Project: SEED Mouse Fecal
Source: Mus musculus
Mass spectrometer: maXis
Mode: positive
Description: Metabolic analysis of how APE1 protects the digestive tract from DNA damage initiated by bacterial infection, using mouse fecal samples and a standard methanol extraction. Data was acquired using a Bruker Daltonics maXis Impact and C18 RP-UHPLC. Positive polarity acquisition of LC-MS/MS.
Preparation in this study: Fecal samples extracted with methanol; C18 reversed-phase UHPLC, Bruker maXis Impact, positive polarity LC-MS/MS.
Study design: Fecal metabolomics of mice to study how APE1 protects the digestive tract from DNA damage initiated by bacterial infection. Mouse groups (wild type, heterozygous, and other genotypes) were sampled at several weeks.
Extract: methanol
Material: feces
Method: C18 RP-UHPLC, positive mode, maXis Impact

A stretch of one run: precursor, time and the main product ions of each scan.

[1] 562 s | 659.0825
weak, 0-25% | 656.3945 123.0377 639.4001 656.0588 657.3417 181.0779 252.8687 639.1418 656.7328 638.8853 657.4775 209.0725 320.8540
strong, 25-100% | 659.0814

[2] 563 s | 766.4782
weak, 0-25% | 763.4612 763.7853 718.1178 764.4720 746.7929 717.7787 763.9669 763.7067 688.0941 717.4446 123.0370 764.1357 197.0705
strong, 25-100% | 766.4783

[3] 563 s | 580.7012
weak, 0-25% | 209.0715 123.0376 271.1051 181.0766 193.0772 179.0621 197.0688 389.2361 267.1139 337.1504 195.0954 349.1935 447.2763
strong, 25-100% | 580.7013

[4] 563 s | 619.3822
weak, 0-25% | 477.9729 557.9993 475.9772 595.7108 595.3751 393.9561 455.9778 596.0410 413.9656 331.9406 415.9587 617.4479
strong, 25-100% | 619.3821 539.9883

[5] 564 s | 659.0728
weak, 0-25% | 639.1296 639.3822 638.8754 123.0356 639.8852 656.3821 117.0843 657.3364
strong, 25-100% | 659.0713

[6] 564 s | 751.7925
weak, 0-25% | 749.4471 703.0983 89.0562 749.1064 673.4082 123.0369 703.4347
strong, 25-100% | 751.7914

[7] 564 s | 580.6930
weak, 0-25% | 123.0353 209.0692 184.8793 223.0810 181.0754 211.0852 197.0697 295.1389 237.1019 179.0960 137.0495 177.0811 281.1270
strong, 25-100% | 580.6915

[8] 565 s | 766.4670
weak, 0-25% | 722.4401 722.1045 763.4469 722.7712 764.4437 730.9335 764.2198 751.7916 751.4565 89.0562 753.4434 763.7030 200.9410
strong, 25-100% | 766.4658

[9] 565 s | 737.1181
weak, 0-25% | 688.4196 688.7547 734.4349 734.0891 734.7582 719.4241 688.0889 717.4312 673.7465 735.4304 717.7729 226.9385 719.9191
strong, 25-100% | 737.1167

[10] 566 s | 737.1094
weak, 0-25% | 719.4103 734.0791 734.4200 734.7589 719.6694 688.0785 123.0344 659.0624 735.4381 719.9164 688.7503
strong, 25-100% | 737.1096

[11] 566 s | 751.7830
weak, 0-25% | 707.7641 707.4242 719.6775 123.0348 719.9182 705.0722 749.0844 736.7763 708.0927 177.0995 749.4644 750.1296
strong, 25-100% | 751.7835

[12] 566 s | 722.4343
weak, 0-25% | 719.4166 719.6694 719.9186 720.4180 720.1711 719.7496 673.7418 674.0720 720.0852 673.4066 703.0906 708.9096 123.0332
strong, 25-100% | 722.4345

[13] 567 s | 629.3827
weak, 0-25% | 627.8669 123.0323 197.0665 627.3615 627.0234 627.4556 626.6865 325.1449 209.0656 193.0719 447.2639 616.8699 237.0969
strong, 25-100% | 629.3804

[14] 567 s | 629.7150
weak, 0-25% | 627.8672 616.8612 123.0337 627.4584 617.1082 184.8768 181.0733 223.0798 617.3630 237.0932 209.0656 137.0486
strong, 25-100% | 629.7143 628.1169

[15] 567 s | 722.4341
weak, 0-25% | 719.4155 719.6680 719.9170 720.1641 720.4195 719.7465 708.6626 708.9101 673.7399 720.0796 674.0738
strong, 25-100% | 722.4333

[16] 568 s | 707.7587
weak, 0-25% | 659.0620 705.0717 704.7349 705.4066 688.4117 659.3960 123.0336 658.7249 200.9393 705.7352 688.7465 629.7116 653.3918
strong, 25-100% | 707.7584

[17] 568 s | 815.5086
weak, 0-25% | 766.4603
strong, 25-100% | 815.5081

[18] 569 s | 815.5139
weak, 0-25% | 815.1581 814.8237 815.8276 814.5084 815.0121
strong, 25-100% | 815.5148

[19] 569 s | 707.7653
weak, 0-25% | 200.9402 705.4114 705.0753 197.0686 660.7097 659.4000 658.7303
strong, 25-100% | 707.7640

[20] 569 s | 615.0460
weak, 0-25% | 611.8930 612.3870 123.0354 613.3030 181.0725 595.1033 612.8765 329.1386 613.4494 184.8791 137.0506 237.1013 325.1428
strong, 25-100% | 615.0446

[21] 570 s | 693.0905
weak, 0-25% | 690.0679 690.3984 644.3987 644.7327 690.7353 644.0616 673.7483 675.3930 673.4074 675.6583 676.1539 691.0657 691.4161
strong, 25-100% | 693.0893

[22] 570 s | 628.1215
weak, 0-25% | 624.7087 625.0440 624.3812 625.3763 123.0347 209.0658 197.0678 179.0570 389.2252 624.6182 505.3023 137.0523 447.2688
strong, 25-100% | 628.1219

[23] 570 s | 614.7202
weak, 0-25% | 611.8978 595.1122 595.3662 123.0366 137.0504 611.3962 237.1005 181.0765 612.8695 613.1147 612.3851 193.0733 594.8633
strong, 25-100% | 614.7198

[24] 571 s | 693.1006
weak, 0-25% | 675.6600 675.4114 675.9083 676.1610 690.0789 226.9416 644.4030 690.4229 691.4332
strong, 25-100% | 693.1003

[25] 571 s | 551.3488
weak, 0-25% | 123.0373 193.0748 137.0524 223.0853 309.1147 237.0998 197.0702 221.1037 211.0853 153.0470 251.1203 307.1438 195.0928
strong, 25-100% | 551.3477

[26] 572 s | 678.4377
weak, 0-25% | 675.9217 675.6713 675.4200 676.1724 676.4257 664.6618 664.4105 200.9464 675.7446 676.6732 664.9221 676.0844 676.9369
strong, 25-100% | 678.4372

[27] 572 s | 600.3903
weak, 0-25% | 123.0378 181.0791 584.1182 137.0537 200.9494 598.3778 505.3276 307.1459 584.3616 389.2390 583.8677 197.0724
strong, 25-100% | 600.3890

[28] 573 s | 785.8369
weak, 0-25% | 737.1353 707.7896 783.8560 784.1864 707.4529 737.4697 736.8037 783.5159 708.1263 767.2324 767.4826 741.4661 771.1548
strong, 25-100% | 785.8348

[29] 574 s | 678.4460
weak, 0-25% | 675.6783 675.9299 675.4278 676.1803 676.4344 664.6722 664.4228 664.9236 676.6801 665.1786 200.9503 676.9294 665.4291
strong, 25-100% | 678.4453

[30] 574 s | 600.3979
weak, 0-25% | 584.3745 181.0799 583.8674 584.1262 137.0565 123.0400 329.1570 200.9521 158.9623 209.0793 563.3676
strong, 25-100% | 600.3970

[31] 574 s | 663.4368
weak, 0-25% | 642.9124 661.0836 123.0420 660.7496 642.6603 659.7637 226.9478 615.4038
strong, 25-100% | 663.4349

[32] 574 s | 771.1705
weak, 0-25% | 722.4702 767.4828 756.4843 692.7837 722.1381 693.1215 755.9757 123.0405 722.8050
strong, 25-100% | 771.1693

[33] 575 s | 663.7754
weak, 0-25% | 661.4398
strong, 25-100% | 663.7747

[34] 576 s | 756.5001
weak, 0-25% | 707.7979 708.1321 678.4485 754.1414 707.4641 753.4875 753.8177
strong, 25-100% | 756.4992

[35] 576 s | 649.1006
weak, 0-25% | 631.6578 631.9122 646.4121 631.4124 123.0411 629.4186 137.0573 632.1565 646.0783 647.4474 197.0786 600.7313 181.0831
strong, 25-100% | 649.0991

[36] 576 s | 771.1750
weak, 0-25% | 727.1506 726.8139 727.4814 756.1592 756.2328 734.2206 767.4952 226.9521 755.9858 181.0827 693.1265 734.4709 756.5067
strong, 25-100% | 771.1746

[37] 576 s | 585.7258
weak, 0-25% | 584.1290 583.8759 123.0415 195.0980 251.1256 184.8876 137.0554 209.0794 583.4625 181.0822 583.2922 183.0630 237.1095
strong, 25-100% | 585.7255

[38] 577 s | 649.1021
weak, 0-25% | 631.6595 631.4091 631.9098 632.1570 123.0416 137.0580
strong, 25-100% | 649.1013

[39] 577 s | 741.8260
weak, 0-25% | 739.1370 693.1298 723.2166 723.4713 723.7212 739.4733 722.9598 692.7943 693.4630 687.4521 663.7773 663.4475 738.8077
strong, 25-100% | 741.8257

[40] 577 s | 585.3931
weak, 0-25% | 583.8789 123.0404 583.3980 181.0831 583.4653 137.0586 582.3967 163.0731 184.8887 583.2943 329.1548 573.1153 209.0808
strong, 25-100% | 585.3929

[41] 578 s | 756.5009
weak, 0-25% | 712.4716 712.1409 723.4626 712.2103 723.2162 753.4852 713.1437
strong, 25-100% | 756.5013

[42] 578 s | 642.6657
weak, 0-25% | 640.9479 640.4446 619.7493 123.0415 389.2478 447.2932 619.4116 639.0875 438.2846 193.0839 639.4171 410.2572 468.3015
strong, 25-100% | 642.6666

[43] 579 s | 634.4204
weak, 0-25% | 631.4025 631.9042 632.1555 632.4052 632.6557 620.3969 620.6481 226.9492 329.1520 123.0414 631.5300 620.8983
strong, 25-100% | 634.4194 631.6533

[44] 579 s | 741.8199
weak, 0-25% | 723.2114 723.4620 723.7115 722.9579 200.9495 697.7900 739.4792 663.7740
strong, 25-100% | 741.8195

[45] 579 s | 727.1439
weak, 0-25% | 723.4627 712.2029 712.4540 723.7131 711.9512 723.9648 724.4601 678.7824 712.7055 724.2138 723.2113 707.4612
strong, 25-100% | 727.1439

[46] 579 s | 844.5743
weak, 0-25% | 819.8687 819.5317 820.2038 820.5389 820.8721
strong, 25-100% | 844.5743

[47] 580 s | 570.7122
weak, 0-25% | 181.0827 123.0424 137.0550 295.1523 209.0748 197.0783 267.1198 177.0894 221.1113 200.9501 237.1086 193.0812 163.0719
strong, 25-100% | 570.7123

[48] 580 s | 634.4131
weak, 0-25% | 631.6456 631.8976 631.3969 632.1482 632.3983 620.6401 620.3893 620.8893 632.6478 621.1434 632.8956 631.5148 621.3997
strong, 25-100% | 634.4126

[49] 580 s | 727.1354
weak, 0-25% | 712.4510 712.1974 711.9455 723.4509 723.6981 712.6953 690.1848 723.9582 690.4326
strong, 25-100% | 727.1346

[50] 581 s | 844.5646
weak, 0-25% | 819.8577 819.5219 820.1906 820.5253 820.8570 790.5074
strong, 25-100% | 844.5638

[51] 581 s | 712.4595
weak, 0-25% | 709.4423 709.7763 663.7617 701.1862
strong, 25-100% | 712.4589

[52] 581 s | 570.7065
weak, 0-25% | 123.0390 237.1051 137.0536 179.0656 181.0792 197.0734 200.9478 295.1430 209.0730 293.1280 158.9621 223.0881 211.0869
strong, 25-100% | 570.7048

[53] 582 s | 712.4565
weak, 0-25% | 701.1868 678.9203 679.1739 700.9313
strong, 25-100% | 712.4559

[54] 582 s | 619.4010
weak, 0-25% | 539.9937 477.9778 558.0002 393.9580 455.9752 123.0380 413.9676 616.3765 475.9803 616.6306
strong, 25-100% | 619.3993

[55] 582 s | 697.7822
weak, 0-25% | 679.1708 679.4196 678.9213 679.6714 649.0872 649.4193 695.4293 648.7526 678.4307 679.9219
strong, 25-100% | 697.7809

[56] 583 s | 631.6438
weak, 0-25% | 123.0388 629.7380 629.4868 329.1480 598.6231 137.0520 629.2929 628.3938 630.0709 598.8707
strong, 25-100% | 631.6433 628.7310 629.0630 629.3964

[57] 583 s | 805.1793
weak, 0-25% | 803.1986 802.8627 803.5320 756.4787 123.0391 756.8109 727.1293 756.1491 761.1512 726.8016 727.4668 790.1611 226.9455
strong, 25-100% | 805.1784

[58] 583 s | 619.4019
weak, 0-25% | 539.9943 477.9770 558.0056 393.9631 455.9783 475.9829 616.3821 616.8812 415.9612
strong, 25-100% | 619.4012

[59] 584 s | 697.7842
weak, 0-25% | 679.1747 678.9251 679.4257 679.6766 679.9282
strong, 25-100% | 697.7834

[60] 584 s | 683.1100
weak, 0-25% | 679.6754 679.4254 679.9274 668.1712 668.4189 680.1795 667.9133 668.6674 680.4321 668.9207 679.1723 634.4103 663.4343
strong, 25-100% | 683.1083

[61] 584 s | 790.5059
weak, 0-25% | 741.8123 742.1398 712.4562 741.4707 712.1292 787.4910 742.4795 787.8040 712.7906
strong, 25-100% | 790.5065

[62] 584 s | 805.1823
weak, 0-25% | 803.2029 802.8680 803.5376 761.1534 761.4882 760.8215 727.1409 712.4604 790.8514 785.1675 226.9467 123.0383 790.1628
strong, 25-100% | 805.1817

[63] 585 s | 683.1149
weak, 0-25% | 679.4309 668.1735 679.6816 679.9304 668.4251 667.9244 668.6757 680.1852 679.1813 680.4351 668.9279
strong, 25-100% | 683.1140

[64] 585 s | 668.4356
weak, 0-25% | 619.7432 226.9489 666.0889 620.0768 649.0891 657.1678 656.9164 649.4239 648.7604 137.0556 123.0395 237.1066 665.7483
strong, 25-100% | 668.4369

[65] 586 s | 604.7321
weak, 0-25% | 200.9491 587.6215 587.8741 181.0806 601.4696 329.1563 543.4603 588.1289 602.4758 123.0381 587.3754 197.0756 309.1629
strong, 25-100% | 604.7314

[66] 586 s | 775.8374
weak, 0-25% | 727.1389 727.4710 726.8047 759.7247 772.4814 759.9835 697.4597
strong, 25-100% | 775.8372

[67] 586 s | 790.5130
weak, 0-25% | 746.4857 746.1544 746.8220 787.4905 775.5040 741.8203 731.8132 787.2498 775.8459 787.3627 712.7998 731.4789 770.7372
strong, 25-100% | 790.5123

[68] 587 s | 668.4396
weak, 0-25% | 656.9174 657.1708 226.9487 123.0411
strong, 25-100% | 668.4401

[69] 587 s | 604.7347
weak, 0-25% | 200.9478 587.3713 123.0415 587.6270 601.4818
strong, 25-100% | 604.7337

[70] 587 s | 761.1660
weak, 0-25% | 759.4829 712.4697 712.1296 712.8001 713.1362 683.1161 748.7231 741.4780 758.1368
strong, 25-100% | 761.1650

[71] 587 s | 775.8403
weak, 0-25% | 731.8165 731.4826 727.1368 761.1637 732.1483 759.9822 737.9657 697.7888 200.9494
strong, 25-100% | 775.8408

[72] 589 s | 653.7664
weak, 0-25% | 635.1568 634.9045 635.4059 635.6558 123.0399 635.9026 605.0710 605.4016 181.0818
strong, 25-100% | 653.7656

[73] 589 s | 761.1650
weak, 0-25% | 759.4791 726.7119 717.1409 683.1127
strong, 25-100% | 761.1644

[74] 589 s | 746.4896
weak, 0-25% | 726.7139 726.9648 697.7964 698.1273 726.4573 726.8077 697.4578 200.9501 743.4749
strong, 25-100% | 746.4898

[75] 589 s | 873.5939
weak, 0-25% | 853.8893 853.5542 854.2237 854.5583 869.9054 869.5667
strong, 25-100% | 873.5933

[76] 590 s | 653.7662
weak, 0-25% | 635.1570 635.4076 634.9070 635.6589
strong, 25-100% | 653.7653

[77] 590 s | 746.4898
weak, 0-25% | 726.7116 726.9639 726.4657 200.9511 727.4650 697.7932 727.2144
strong, 25-100% | 746.4895

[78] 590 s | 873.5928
weak, 0-25% | 853.8889 853.5530 854.2248 824.8702 854.5544 824.5356
strong, 25-100% | 873.5932

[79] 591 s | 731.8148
weak, 0-25% | 715.7061 715.9581 715.4561 716.2055 683.1173 683.4477 682.7834 653.7653 729.7936 123.0398
strong, 25-100% | 731.8137

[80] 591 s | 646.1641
weak, 0-25% | 446.2803 643.5243 417.2604 475.2990 438.2806 329.1527 388.2391 389.2445 123.0393 634.9019 505.3265 624.4152 447.2896
strong, 25-100% | 646.1633

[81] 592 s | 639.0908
weak, 0-25% | 635.6565 635.9078 624.1476 635.4069 624.4014 623.9006 636.1582 624.6511 636.4031 635.1609 590.3938
strong, 25-100% | 639.0897

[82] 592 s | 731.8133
weak, 0-25% | 715.9543 715.7043 716.2017 715.4522 716.4591
strong, 25-100% | 731.8132

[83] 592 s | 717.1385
weak, 0-25% | 715.4527 668.4391 704.9473 668.7752 704.6984 704.4490 697.7933 697.4587 668.1068 714.4590 669.1151 715.5743 705.2079
strong, 25-100% | 717.1379

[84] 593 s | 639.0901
weak, 0-25% | 635.6573 624.1469 624.3999 623.8980 635.9062 635.4040 624.6473 636.1578 200.9474 635.1592
strong, 25-100% | 639.0888

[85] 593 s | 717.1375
weak, 0-25% | 715.4536 704.6979 704.9497 704.4503 705.2017
strong, 25-100% | 717.1375

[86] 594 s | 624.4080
weak, 0-25% | 539.9991 477.9838 558.0089 393.9655 475.9910 415.9639 413.9729 455.9821
strong, 25-100% | 622.0212 624.4097

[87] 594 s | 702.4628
weak, 0-25% | 682.6841 682.9355 682.4357 653.7654 699.4795 654.0959 226.9495 682.7778 698.9810 683.1836 683.4417 653.4334 683.1168
strong, 25-100% | 702.4621

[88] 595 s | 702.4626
weak, 0-25% | 682.6855 682.4321 682.9353 698.9788 683.1843 699.4739 683.4386 699.9742 653.7654 226.9498 654.0931 123.0399 683.1122
strong, 25-100% | 702.4611

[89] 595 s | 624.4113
weak, 0-25% | 539.9999 477.9825 558.0106 393.9670 455.9795 475.9896 413.9716
strong, 25-100% | 624.4116 622.0208

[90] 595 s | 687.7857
weak, 0-25% | 671.6771 671.9291 671.4280 639.0887 672.1774 668.1059 668.4352 639.4251 685.4304 638.7489 123.0404 668.7739 685.5610
strong, 25-100% | 687.7861

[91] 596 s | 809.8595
weak, 0-25% | 765.8335 765.5034 761.1625 760.8295 731.8127 731.4825 717.4661 732.1432 766.1750 807.1874 761.8318 717.1346 761.4922
strong, 25-100% | 809.8598
